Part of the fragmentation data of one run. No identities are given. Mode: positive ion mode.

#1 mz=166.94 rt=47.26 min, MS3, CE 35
120.9922(100.0)

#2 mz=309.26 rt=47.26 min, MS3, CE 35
207.0907(100.0)
244.9806(36.8)
249.0533(12.9)
251.3323(15.6)

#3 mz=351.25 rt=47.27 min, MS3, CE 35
220.9235(56.4)
257.2368(80.8)
293.1241(78.8)
307.2065(51.9)
333.4018(35.5)
336.2496(100.0)

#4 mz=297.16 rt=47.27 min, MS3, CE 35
215.4732(12.9)
216.1596(8.1)
224.9996(100.0)

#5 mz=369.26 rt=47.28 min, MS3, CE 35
130.9672(21.5)
225.0398(100.0)
322.7612(27.7)
341.4613(61.3)
351.2902(95.0)

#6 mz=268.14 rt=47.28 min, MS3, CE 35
212.1433(100.0)
252.1388(8.1)

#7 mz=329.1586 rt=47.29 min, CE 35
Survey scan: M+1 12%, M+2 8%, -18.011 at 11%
107.1184(7.9)
108.8996(7.8)
121.1375(9.9)
138.9562(4.4)
166.9238(76.8)
184.9494(39.0)
214.0362(4.0)
250.9471(4.8)
252.8565(17.6)
262.7935(10.3)
269.0357(10.2)
283.2197(4.5)
293.1799(16.3)
311.0391(100.0)

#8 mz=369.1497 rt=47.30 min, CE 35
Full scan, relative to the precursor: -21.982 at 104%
207.0827(37.3)
249.1888(9.6)
279.1647(20.0)
309.1775(45.9)
315.0783(5.2)
327.1478(10.5)
333.2125(13.4)
351.3343(100.0)
352.2848(9.6)
359.8583(7.3)

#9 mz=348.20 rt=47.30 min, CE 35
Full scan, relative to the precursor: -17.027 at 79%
185.9967(7.9)
204.0235(5.4)
312.3071(6.0)
330.2024(32.2)
331.1040(100.0)

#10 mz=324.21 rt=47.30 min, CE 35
268.1561(100.0)

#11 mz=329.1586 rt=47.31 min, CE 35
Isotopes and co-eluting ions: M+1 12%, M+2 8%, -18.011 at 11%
111.1056(4.7)
150.9990(13.3)
167.1999(5.4)
168.0538(5.2)
169.0400(15.7)
188.9703(5.0)
252.9563(5.5)
271.1055(5.6)
284.8703(11.4)
287.1734(20.6)
294.9895(7.7)
313.1915(100.0)
321.9097(4.8)

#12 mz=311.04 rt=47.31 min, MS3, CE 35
109.1201(30.5)
133.0809(100.0)
162.0508(17.4)
201.0894(95.0)
225.0444(21.1)
265.1491(22.9)
280.9450(56.3)

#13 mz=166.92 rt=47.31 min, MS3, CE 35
80.9305(100.0)
93.2922(57.6)

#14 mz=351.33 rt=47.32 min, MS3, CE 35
206.8659(33.1)
333.4343(100.0)

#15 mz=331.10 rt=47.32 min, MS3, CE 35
168.9189(100.0)

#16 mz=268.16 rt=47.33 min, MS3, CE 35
212.1452(100.0)
252.0875(6.6)

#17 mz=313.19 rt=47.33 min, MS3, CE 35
93.1523(44.8)
151.0985(68.1)
169.1619(18.8)
188.8500(8.6)
193.2271(19.0)
249.3327(7.2)
253.2528(9.7)
281.2103(34.6)
295.1875(100.0)

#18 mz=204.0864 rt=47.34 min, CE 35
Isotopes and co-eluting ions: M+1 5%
95.9554(17.7)
113.9593(62.2)
125.9840(24.4)
137.8662(25.1)
144.0146(18.6)
149.9298(7.8)
155.9762(18.0)
167.9019(100.0)
186.0010(37.5)

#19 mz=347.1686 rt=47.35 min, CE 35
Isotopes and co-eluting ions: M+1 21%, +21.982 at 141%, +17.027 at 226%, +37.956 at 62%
138.0583(4.7)
168.8043(6.0)
237.0714(4.4)
294.1228(5.2)
307.1068(6.1)
331.1620(100.0)
339.4190(17.5)

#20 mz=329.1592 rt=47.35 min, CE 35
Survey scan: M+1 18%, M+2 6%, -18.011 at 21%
151.1237(10.7)
169.0757(12.8)
189.0170(6.9)
207.0862(11.7)
239.3018(5.3)
252.9209(6.0)
269.2752(4.0)
270.9525(5.2)
285.1471(23.9)
287.0955(11.3)
295.1110(23.0)
296.3564(4.8)
313.1728(100.0)

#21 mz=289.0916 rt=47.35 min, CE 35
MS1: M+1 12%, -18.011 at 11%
92.9265(5.2)
126.9683(83.0)
140.9690(5.2)
145.0652(8.4)
186.8909(5.1)
199.0317(8.0)
211.1245(18.8)
223.0816(10.7)
229.0882(11.6)
231.9406(14.3)
242.9536(21.9)
244.8761(22.0)
245.9315(8.5)
253.0200(86.9)
258.2347(4.5)
270.9207(100.0)

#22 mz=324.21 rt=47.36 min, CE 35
212.1063(4.3)
268.1462(100.0)

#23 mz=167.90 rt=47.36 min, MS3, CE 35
68.8077(4.2)
98.0848(5.3)
108.1701(5.9)
110.0149(100.0)
121.7935(8.1)
126.0289(77.7)
126.9821(6.6)
138.2039(15.2)
139.9395(14.1)
149.9566(89.4)

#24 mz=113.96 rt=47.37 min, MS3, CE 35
95.9072(100.0)

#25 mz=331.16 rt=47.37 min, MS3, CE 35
150.8938(70.0)
168.7643(78.2)
213.9652(24.0)
289.0406(99.2)
303.2916(43.3)
312.9432(100.0)

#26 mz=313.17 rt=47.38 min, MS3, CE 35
149.1190(35.1)
185.1828(73.0)
269.2458(65.6)
277.1577(100.0)
293.0004(26.8)

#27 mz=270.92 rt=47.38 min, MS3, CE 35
98.7824(7.9)
116.7839(11.4)
136.8156(6.2)
148.0702(9.1)
154.4349(9.9)
181.4701(12.1)
185.4243(30.7)
207.3662(10.4)
211.1871(38.7)
225.0064(4.5)
235.0616(42.5)
240.8566(29.3)
243.0493(11.9)
247.3175(18.4)
252.2109(34.9)
253.1147(100.0)

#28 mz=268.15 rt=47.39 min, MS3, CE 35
212.1027(100.0)

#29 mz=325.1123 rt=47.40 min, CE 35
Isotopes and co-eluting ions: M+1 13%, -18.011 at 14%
162.9810(9.4)
212.0090(5.3)
247.1718(4.3)
252.9188(5.7)
258.2722(9.4)
259.0059(10.6)
268.0973(80.5)
269.1665(55.0)
271.0612(34.5)
288.8208(100.0)
307.1809(19.4)

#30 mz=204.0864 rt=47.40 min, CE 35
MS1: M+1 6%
95.9310(18.3)
113.9082(75.3)
125.9650(19.9)
137.9739(30.3)
143.9548(11.7)
144.9429(4.2)
150.0103(10.7)
156.0076(20.8)
167.9553(100.0)
185.9504(42.0)

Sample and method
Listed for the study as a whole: food metagenome, blank sample
Instrument: LTQ-FT (Thermo Fisher Scientific)
This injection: food: Honey; organism: food metagenome
Data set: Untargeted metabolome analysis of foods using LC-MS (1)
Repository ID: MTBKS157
